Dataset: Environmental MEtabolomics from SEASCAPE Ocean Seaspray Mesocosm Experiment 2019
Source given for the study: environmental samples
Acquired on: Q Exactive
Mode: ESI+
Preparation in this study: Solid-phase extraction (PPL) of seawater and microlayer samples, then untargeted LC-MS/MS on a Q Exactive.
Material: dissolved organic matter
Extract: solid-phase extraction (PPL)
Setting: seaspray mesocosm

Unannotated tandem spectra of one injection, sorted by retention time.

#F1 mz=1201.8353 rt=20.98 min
51.963 41
54.080 40
62.016 37
78.885 38
94.926 53
98.971 46
101.957 42
143.864 40
149.830 41
227.276 45
288.287 46
340.188 48
562.412 47
765.785 68
806.313 46
1123.381 71
1201.836 999

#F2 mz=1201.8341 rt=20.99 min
66.893 47
113.093 50
128.016 49
278.866 60
398.046 52
418.887 51
503.043 54
533.888 46
561.296 61
562.101 46
565.403 46
625.417 48
631.308 58
955.163 48
971.016 51
996.057 76
1156.389 51
1201.834 999

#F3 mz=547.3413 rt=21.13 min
235.075 56
257.117 38
263.070 141
291.138 79
295.097 80
319.133 630
320.136 158
347.201 48
351.159 168
352.162 41
375.195 999
376.199 307
407.221 94
431.258 322
432.261 109
462.276 41
463.284 87
464.287 31

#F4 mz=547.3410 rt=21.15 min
233.153 32
235.075 41
257.117 34
263.070 130
291.137 67
295.097 62
319.133 600
347.200 49
351.159 169
375.195 999
407.221 100
431.258 329
435.288 34
462.276 47
463.285 92
519.347 34

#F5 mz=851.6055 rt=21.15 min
851.605 999

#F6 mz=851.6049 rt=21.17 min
156.093 5
326.108 7
823.421 5
851.606 999

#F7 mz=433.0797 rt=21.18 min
73.047 70
91.057 999
93.036 109
109.067 35
114.073 68
167.088 36
169.068 965
266.998 37
268.978 341
285.009 627
286.989 154
303.020 354
304.999 35
339.037 50
345.009 453
433.079 261

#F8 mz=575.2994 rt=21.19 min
233.154 69
247.133 59
403.154 18
431.149 47
431.223 17
432.151 15
459.217 14
487.211 93
488.215 33
505.216 25
519.246 20
519.310 462
520.313 212
521.315 34
547.305 31
560.276 44
561.282 41
575.300 999

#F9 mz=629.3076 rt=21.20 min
58.953 14
73.064 15
79.054 15
89.059 16
126.129 15
147.829 16
159.024 15
171.895 17
176.812 15
191.867 18
381.124 15
469.463 17
530.527 17
543.304 24
586.288 33
614.104 17
629.307 999

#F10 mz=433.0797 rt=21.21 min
73.046 96
91.057 980
93.036 106
109.068 39
114.073 76
167.088 54
169.068 999
268.978 289
283.263 46
285.009 693
286.989 173
303.020 363
305.000 34
323.137 39
339.040 52
345.010 421
361.040 35
433.080 317

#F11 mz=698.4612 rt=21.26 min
125.000 137
233.153 575
234.157 62
395.220 117
421.202 65
423.217 56
449.267 141
451.284 999
452.286 263
463.245 57
477.259 64
479.281 62
491.313 93
505.331 194
507.346 310
508.347 76
533.365 78
535.340 64

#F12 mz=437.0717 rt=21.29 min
91.054 45
268.978 999
272.973 43
285.009 177
286.989 716
288.968 105
303.020 90
304.999 397
343.028 37
345.009 128
361.041 931
379.051 127

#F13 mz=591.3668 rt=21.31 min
233.154 999
281.081 33
337.143 61
393.206 269
449.268 44
504.323 125
549.328 45
591.369 79

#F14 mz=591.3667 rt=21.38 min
233.153 999
234.157 36
337.143 49
393.206 201
504.322 128
591.368 71

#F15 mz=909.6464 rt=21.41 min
55.896 7
88.968 7
101.008 7
174.945 7
253.807 7
294.943 8
372.105 7
373.752 7
402.905 7
406.785 7
488.274 8
747.843 7
825.751 7
841.909 7
909.646 999

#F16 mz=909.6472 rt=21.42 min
65.026 5
72.902 6
91.924 6
110.980 7
125.984 6
130.919 6
231.802 6
284.747 6
291.103 7
418.950 6
469.964 6
517.487 7
582.424 6
597.579 7
859.723 7
866.659 7
909.647 999

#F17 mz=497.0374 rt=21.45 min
169.068 62
229.067 36
344.976 520
346.955 234
364.966 64
402.996 999
408.222 41
421.007 783
439.017 145
497.040 45

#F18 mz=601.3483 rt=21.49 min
323.161 34
382.174 999
383.178 194
489.224 32
513.259 35
529.254 31
545.288 104
546.295 36
569.322 645
570.326 210
601.347 973

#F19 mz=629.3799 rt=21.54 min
431.036 22
543.344 97
544.344 35
547.312 19
555.307 539
556.309 163
587.334 488
588.337 171
629.380 999

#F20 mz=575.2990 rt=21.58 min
233.153 74
247.133 47
403.153 20
431.148 38
431.220 19
455.331 14
487.213 93
488.214 22
491.239 14
501.303 14
505.216 23
519.310 441
520.313 149
547.304 29
560.276 36
561.286 31
562.288 14
575.300 999

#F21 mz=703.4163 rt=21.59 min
87.927 69
202.830 75
307.252 76
347.087 78
457.473 78
469.309 109
473.266 999
529.326 395
542.301 116
543.310 292
557.364 388
572.309 705
575.336 245
600.342 156
615.366 444
617.385 484
663.454 70
703.418 235

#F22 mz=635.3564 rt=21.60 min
241.156 44
249.185 761
250.188 51
271.131 63
299.162 134
313.177 184
314.185 999
315.189 84
329.136 483
330.140 52
331.151 38
371.183 57
387.214 82

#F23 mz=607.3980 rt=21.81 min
137.095 136
233.153 172
257.115 125
285.112 131
291.137 131
308.294 427
319.132 435
327.195 183
337.143 430
351.159 502
375.194 999
393.205 289
407.222 421
431.257 620
463.284 346
515.274 135
519.347 178
561.283 649

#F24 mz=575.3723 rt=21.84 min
86.918 138
98.982 126
140.827 118
149.187 124
223.902 114
229.065 252
306.125 131
339.288 121
365.133 130
403.187 133
433.281 110
455.334 540
455.898 140
463.266 999
477.257 236
481.940 120
496.687 113
533.324 267

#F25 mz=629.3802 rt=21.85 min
323.161 426
324.164 270
341.170 140
368.159 504
369.162 518
410.206 801
411.209 973
544.346 469
555.308 250
556.311 999
557.318 176
570.325 123
587.331 175
588.336 845
589.339 178
598.357 457
599.362 131
629.381 283

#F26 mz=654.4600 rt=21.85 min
236.147 171
311.294 863
313.178 182
314.183 416
315.184 240
324.166 173
341.174 456
342.178 999
343.181 630
356.227 354
357.231 280
377.201 167
384.222 230
395.210 210
432.258 183
433.262 244
451.273 157
489.327 508

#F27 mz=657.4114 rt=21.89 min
485.340 38
529.328 54
555.307 999
556.310 371
557.314 45
571.374 158
572.380 57
573.317 130
574.320 37
596.333 30
615.365 510
616.368 182
657.411 709

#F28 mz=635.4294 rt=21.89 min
241.155 66
249.184 198
271.128 38
299.162 156
313.178 108
314.185 999
329.132 82
375.194 44
547.304 48
635.433 116

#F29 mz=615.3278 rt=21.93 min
354.107 246
355.115 999
469.233 38
500.283 39
615.326 698

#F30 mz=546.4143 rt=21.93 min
81.091 45
141.853 52
150.949 49
198.771 49
230.111 44
259.168 101
259.861 42
272.938 42
273.219 123
286.115 80
308.691 48
315.231 288
329.175 999
385.237 928
433.954 46
441.297 96
445.285 42
535.604 43

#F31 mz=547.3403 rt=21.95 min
235.075 53
263.070 141
291.138 69
293.153 88
295.096 73
319.133 606
320.136 78
347.201 49
349.216 82
351.159 158
375.195 999
376.198 153
407.221 93
431.257 337
432.262 53
445.311 64
460.333 81
463.284 78

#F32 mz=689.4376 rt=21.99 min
249.185 999
250.188 137
295.203 78
325.140 100
339.156 81
339.192 377
353.208 334
354.215 363
355.219 81
440.253 423
441.258 197
529.328 113
555.307 187
571.375 742
572.379 333
615.364 216
616.373 97
689.438 718

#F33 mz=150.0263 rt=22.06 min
66.041 6
94.036 7
112.046 6
121.028 18
122.031 117
150.026 999

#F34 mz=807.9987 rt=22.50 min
173.992 290
175.988 999
245.936 345
299.927 557
317.938 296
319.933 751
328.968 303
339.939 327
359.946 482
411.941 277
431.947 494
451.952 468
471.958 344
523.952 318
543.959 919
563.965 608
675.978 669
807.999 450

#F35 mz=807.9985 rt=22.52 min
175.988 999
236.960 349
245.937 517
299.927 653
319.933 827
328.967 321
339.939 385
348.973 320
359.946 655
411.941 320
431.946 592
451.953 519
471.959 359
523.954 421
543.959 813
563.966 602
675.979 529
808.000 362

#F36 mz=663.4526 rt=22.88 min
327.077 43
383.140 290
439.202 804
440.206 46
495.265 999
496.269 71
551.326 65

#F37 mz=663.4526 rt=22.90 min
327.076 41
343.130 33
383.140 310
439.202 876
440.206 84
495.265 999
496.268 127
551.327 50

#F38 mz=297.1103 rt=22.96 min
100.075 42
122.071 151
142.938 999
160.949 56
297.110 232

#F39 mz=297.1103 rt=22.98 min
122.071 108
142.938 999
160.949 55
297.110 245

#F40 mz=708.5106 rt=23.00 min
383.139 73
439.203 354
495.265 999
551.328 169

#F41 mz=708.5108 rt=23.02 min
383.140 61
439.202 349
495.264 999
551.327 196

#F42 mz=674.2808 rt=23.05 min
268.978 710
272.973 31
285.009 227
286.989 640
288.967 67
303.020 143
304.999 337
343.031 38
345.010 110
361.040 999
379.052 147
385.077 217

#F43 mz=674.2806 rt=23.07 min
91.054 34
268.978 769
285.010 244
286.989 599
288.968 67
303.020 125
305.000 338
345.010 129
361.041 999
379.052 161
385.077 254

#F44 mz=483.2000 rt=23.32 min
116.992 78
163.947 46
183.115 39
198.964 999
200.960 63
227.806 36
242.954 565
284.886 45
311.089 493
316.852 36
327.086 331
355.080 544
371.075 382
377.788 42
388.436 38
407.389 37
473.427 39
483.199 330

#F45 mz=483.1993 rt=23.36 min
106.991 35
116.992 165
198.965 999
224.943 50
242.954 494
273.108 45
295.917 47
309.073 49
311.091 139
327.085 765
355.079 390
371.075 599
421.012 31
458.674 31
483.199 430

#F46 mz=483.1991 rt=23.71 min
73.999 41
115.125 42
198.964 985
208.196 72
224.944 117
238.196 44
242.954 853
267.270 41
311.089 694
337.069 76
355.080 670
371.075 999
444.653 48
483.199 887

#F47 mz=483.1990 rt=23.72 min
69.090 46
81.040 46
121.022 62
194.825 48
198.964 999
224.943 94
240.913 48
242.954 829
273.109 47
273.137 44
311.090 677
337.067 47
344.752 46
355.079 645
371.074 881
410.467 46
414.984 47
483.200 818

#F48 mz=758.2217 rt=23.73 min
89.939 64
91.057 389
149.044 206
167.055 443
225.042 152
239.094 324
268.976 71
281.050 122
285.008 105
299.062 999
309.376 58
338.327 64
344.976 265
359.028 576
448.306 58
529.725 57
560.527 60
566.240 64

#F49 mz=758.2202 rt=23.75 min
73.046 55
91.057 348
149.045 136
167.055 395
225.043 218
239.095 332
268.975 75
281.052 117
285.007 91
299.060 999
303.021 84
342.997 79
344.976 282
355.067 99
359.027 622
418.995 52
441.399 67
593.583 55

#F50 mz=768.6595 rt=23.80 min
85.063 34
97.101 38
126.054 326
239.984 31
242.004 31
273.254 43
347.664 31
348.323 115
358.309 69
376.281 38
376.320 999
429.029 31
433.155 31
578.288 34
768.662 169

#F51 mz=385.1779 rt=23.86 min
55.957 55
62.958 52
127.165 62
130.945 64
131.016 57
231.178 59
253.994 55
301.129 55
303.934 57
362.097 51
385.178 999

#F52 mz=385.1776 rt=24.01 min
55.899 47
65.020 50
77.974 51
91.077 51
97.064 105
109.063 155
139.103 57
186.848 55
194.915 59
239.735 53
378.301 57
385.178 999

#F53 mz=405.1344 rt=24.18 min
115.964 908
128.001 80
131.000 94
133.974 999
143.000 116
145.016 336
154.016 64
155.036 107
155.995 191
156.990 173
159.031 63
161.011 127
171.031 80
173.047 140
211.099 126
213.930 170
231.942 278
241.109 88

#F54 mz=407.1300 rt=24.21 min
115.964 159
117.959 858
129.995 83
132.995 115
133.974 166
135.970 999
147.011 349
157.031 106
157.990 173
158.985 153
160.006 87
161.026 82
163.005 103
175.042 96
213.093 101
215.927 245
233.936 272
243.105 104

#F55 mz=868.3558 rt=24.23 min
152.062 141
153.069 309
169.068 374
171.080 102
177.072 94
227.088 144
229.067 999
245.099 162
247.078 148
344.976 357
345.007 259
346.955 170
402.996 119
419.027 113
421.007 292
495.058 117
542.793 70
702.766 92

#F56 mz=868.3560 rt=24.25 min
152.060 169
153.069 289
167.051 132
167.086 107
169.068 477
171.078 87
177.072 95
227.089 234
229.068 999
245.098 231
247.076 198
344.973 340
345.008 378
346.951 180
401.016 99
419.025 157
421.005 329
437.036 105

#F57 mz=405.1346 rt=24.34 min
115.964 942
128.000 110
131.000 95
133.974 999
140.000 82
143.000 118
145.015 343
155.036 103
155.995 203
156.990 129
158.010 79
159.031 71
161.010 102
173.047 140
211.099 165
213.931 218
231.941 315
241.109 93

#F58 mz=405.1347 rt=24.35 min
115.964 874
128.000 92
131.000 71
133.974 999
140.000 93
143.000 119
145.015 354
155.036 106
155.995 204
156.990 120
161.010 109
163.026 64
173.047 138
181.052 63
211.099 161
213.931 194
231.942 275
241.109 83

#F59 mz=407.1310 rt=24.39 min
115.964 120
117.959 875
129.995 115
132.995 70
133.974 169
135.970 999
141.995 77
144.996 123
147.011 317
157.031 92
157.991 183
158.986 166
163.006 107
175.042 113
213.094 144
215.926 187
233.937 360
243.105 66

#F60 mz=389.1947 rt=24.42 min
69.951 227
72.995 223
112.895 213
116.079 221
118.034 216
134.138 199
152.842 207
197.992 632
216.002 999
296.834 244
304.773 195
329.928 205
345.758 257
346.407 254
372.946 223
